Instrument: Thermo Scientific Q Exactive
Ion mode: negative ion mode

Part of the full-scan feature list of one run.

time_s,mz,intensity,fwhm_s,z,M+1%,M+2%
155,455.230,1.4e6,10,-,-,-
155,457.209,1.3e6,13,-,-,-
155,415.270,1.1e6,8,-,-,-
155,413.197,8.9e5,5,-,-,-
155,499.254,8.7e5,13,-,-,-
155,243.197,8.0e5,5,-,-,-
155,441.176,7.3e5,14,-,-,-
155,485.203,6.6e5,9,-,-,-
155,515.322,6.0e5,6,-,-,-
155,383.136,5.1e5,2,-,-,-
155,339.145,1.7e6,13,-,-,-
155,339.181,1.4e6,11,-,-,-
155,279.124,1.3e6,7,-,-,-
155,405.178,1.2e6,12,-,-,-
155,471.223,1.2e6,13,-,-,-
155,309.102,1.0e6,5,-,-,-
155,501.235,8.7e5,13,-,-,-
155,411.166,7.7e5,11,-,-,-
155,527.286,6.9e5,11,-,-,-
155,223.134,6.5e5,5,-,-,-
155,400.242,6.3e5,6,-,-,-
155,265.108,5.8e5,2,-,-,-
155,311.150,1.7e6,17,-,-,-
155,489.235,1.5e6,13,-,-,-
155,417.177,1.5e6,11,-,-,-
155,443.265,1.4e6,14,-,-,-
155,353.161,1.2e6,16,-,-,-
155,477.235,1.1e6,12,-,-,-
155,411.239,1.0e6,18,-,-,-
155,485.239,9.7e5,12,-,-,-
155,571.458,9.5e5,5,-,-,-
155,357.207,9.0e5,4,-,-,-
155,372.175,8.5e5,9,-,-,-
155,337.129,8.0e5,9,-,-,-
155,403.161,7.3e5,13,-,-,-
155,453.249,7.2e5,2,-,-,-
155,277.108,6.2e5,6,-,-,-
155,225.150,6.1e5,4,-,-,-
155,325.129,1.3e6,13,-,-,-
155,425.182,1.1e6,10,-,-,-
155,439.307,8.0e5,2,-,-,-
155,390.186,7.8e5,6,-,-,-
155,517.302,7.5e5,11,-,-,-
155,416.992,7.2e5,1,-,-,-
155,159.103,6.3e5,5,-,-,-
155,531.245,5.7e5,3,-,-,-
155,545.296,5.2e5,2,-,-,-
156,385.151,1.6e6,12,-,-,-
156,427.197,1.6e6,9,-,-,-
156,231.992,1.4e6,8,-,-,-
156,311.114,1.1e6,14,-,-,-
156,367.177,1.0e6,12,-,-,-
156,295.155,8.4e5,14,-,-,-
156,365.197,5.5e5,2,-,-,-
156,355.213,1.6e6,16,-,-,-
156,229.181,1.5e6,5,-,-,-
156,323.151,9.5e5,13,-,-,-
156,126.905,9.1e5,15,-,-,-
156,400.205,8.1e5,7,-,-,-
156,393.228,5.8e5,2,-,-,-
156,343.213,1.7e6,16,-,-,-
156,445.245,1.7e6,13,-,-,-
156,281.140,1.5e6,12,-,-,-
156,401.255,9.9e5,12,-,-,-
156,119.017,6.8e5,11,-,-,-
156,397.151,6.1e5,7,-,-,-
156,237.077,6.0e5,8,-,-,-
157,403.270,1.5e6,6,-,-,-
157,427.233,1.4e6,12,-,-,-
157,434.212,1.2e6,5,-,-,-
157,242.148,8.9e5,6,-,-,-
157,435.223,8.5e5,7,-,-,-
157,230.112,6.4e5,9,-,-,-
157,447.260,4.9e5,3,-,-,-
157,369.155,1.7e6,12,-,-,-
157,333.229,1.5e6,5,-,-,-
157,325.166,1.4e6,15,-,-,-
157,416.238,9.1e5,8,-,-,-
157,363.203,8.9e5,9,-,-,-
157,402.222,7.5e5,9,-,-,-
157,404.237,6.7e5,5,-,-,-
157,85.029,6.4e5,7,-,-,-
157,445.199,1.5e6,4,-,-,-
157,383.172,1.5e6,14,-,-,-
157,371.135,1.3e6,12,-,-,-
157,473.275,1.2e6,12,-,-,-
157,386.191,6.0e5,7,-,-,-
157,381.156,5.6e5,2,-,-,-
158,358.196,1.2e6,9,-,-,-
158,417.601,1.2e6,4,-,-,-
158,137.097,8.0e5,8,-,-,-
158,430.217,6.1e5,7,-,-,-
158,332.180,5.8e5,4,-,-,-
158,474.242,5.7e5,2,-,-,-
158,137.024,5.1e5,2,-,-,-
158,487.255,1.3e6,11,-,-,-
158,361.224,8.8e5,8,-,-,-
158,389.036,7.8e5,1,-,-,-
158,545.297,5.8e5,5,-,-,-
158,439.197,5.2e5,3,-,-,-
158,488.247,1.5e6,5,-,-,-
158,303.109,1.4e6,11,-,-,-
158,359.136,1.4e6,12,-,-,-
158,399.166,1.4e6,13,-,-,-
158,418.217,1.2e6,8,-,-,-
158,373.224,1.2e6,13,-,-,-
158,163.076,1.2e6,9,-,-,-
158,373.046,1.1e6,6,-,-,-
158,487.219,1.0e6,13,-,-,-
158,489.270,9.6e5,9,-,-,-
158,547.276,8.5e5,9,-,-,-
158,478.226,6.1e5,3,-,-,-
158,405.250,5.9e5,5,-,-,-
158,342.164,5.3e5,4,-,-,-
158,199.170,4.7e5,6,-,-,-
158,281.103,1.5e6,10,-,-,-
158,363.167,1.3e6,10,-,-,-
158,491.251,1.2e6,6,-,-,-
158,135.045,1.0e6,7,-,-,-
158,309.135,8.5e5,13,-,-,-
158,235.098,8.3e5,4,-,-,-
158,209.082,7.9e5,8,-,-,-
158,265.108,6.3e5,6,-,-,-
158,304.148,5.8e5,5,-,-,-
159,123.045,1.2e6,11,-,-,-
159,93.035,5.1e5,5,-,-,-
159,296.122,4.9e5,2,-,-,-
159,302.133,1.6e6,7,-,-,-
159,149.061,9.1e5,6,-,-,-
159,345.119,7.3e5,13,-,-,-
159,328.149,7.2e5,5,-,-,-
159,237.113,5.6e5,5,-,-,-
159,419.193,1.0e6,10,-,-,-
159,109.066,6.7e5,8,-,-,-
159,113.024,6.6e5,7,-,-,-
159,375.238,4.5e5,1,-,-,-
160,145.087,1.7e6,9,-,-,-
160,215.165,1.5e6,5,-,-,-
160,125.061,1.5e6,9,-,-,-
160,195.066,1.0e6,6,-,-,-
160,73.029,9.4e5,21,-,-,-
160,477.271,9.3e5,7,-,-,-
160,265.075,7.9e5,25,-,-,-
160,395.244,6.8e5,5,-,-,-
160,101.061,6.8e5,12,-,-,-
160,420.233,6.0e5,4,-,-,-
160,138.020,4.8e5,2,-,-,-
160,414.223,3.9e5,2,-,-,-
160,153.092,1.7e6,9,-,-,-
160,151.076,1.2e6,6,-,-,-
160,491.359,1.2e6,4,-,-,-
160,131.071,8.9e5,7,-,-,-
160,461.276,8.7e5,9,-,-,-
160,288.154,7.9e5,6,-,-,-
160,203.056,7.0e5,12,-,-,-
160,223.098,6.2e5,8,-,-,-
160,166.041,5.3e5,2,-,-,-
160,402.186,5.0e5,2,-,-,-
160,519.282,4.7e5,2,-,-,-
160,271.626,4.3e5,3,-,-,-
160,158.061,1.7e6,8,-,-,-
160,475.255,1.6e6,12,-,-,-
160,345.228,1.4e6,9,-,-,-
160,129.092,1.4e6,6,-,-,-
160,111.045,1.4e6,8,-,-,-
160,199.061,1.4e6,7,-,-,-
160,443.193,1.2e6,12,-,-,-
160,167.071,1.2e6,8,-,-,-
160,185.046,1.1e6,11,-,-,-
160,125.097,9.5e5,8,-,-,-
160,197.118,9.2e5,9,-,-,-
160,358.159,8.3e5,6,-,-,-
160,333.192,8.2e5,6,-,-,-
160,461.751,7.6e5,4,-,-,-
160,181.087,6.8e5,7,-,-,-
160,401.146,6.7e5,9,-,-,-
160,405.287,5.9e5,3,-,-,-
160,145.014,5.3e5,5,-,-,-
160,923.506,4.7e5,2,-,-,-
160,179.108,4.2e5,3,-,-,-
161,183.066,1.6e6,8,-,-,-
161,139.076,1.6e6,8,-,-,-
161,447.224,1.5e6,9,-,-,-
161,417.251,1.1e6,6,-,-,-
161,389.147,9.9e5,4,-,-,-
161,141.092,9.5e5,6,-,-,-
161,503.251,8.4e5,12,-,-,-
161,209.118,8.2e5,6,-,-,-
161,258.143,7.4e5,8,-,-,-
161,333.207,7.1e5,5,-,-,-
161,97.029,6.9e5,7,-,-,-
161,348.175,5.7e5,2,-,-,-
161,349.151,5.7e5,2,-,-,-
161,246.107,5.2e5,6,-,-,-
161,383.136,5.2e5,2,-,-,-
161,143.035,4.7e5,8,-,-,-
161,331.213,1.1e6,8,-,-,-
161,153.056,1.0e6,11,-,-,-
161,347.135,6.5e5,10,-,-,-
161,314.242,5.1e5,3,-,-,-
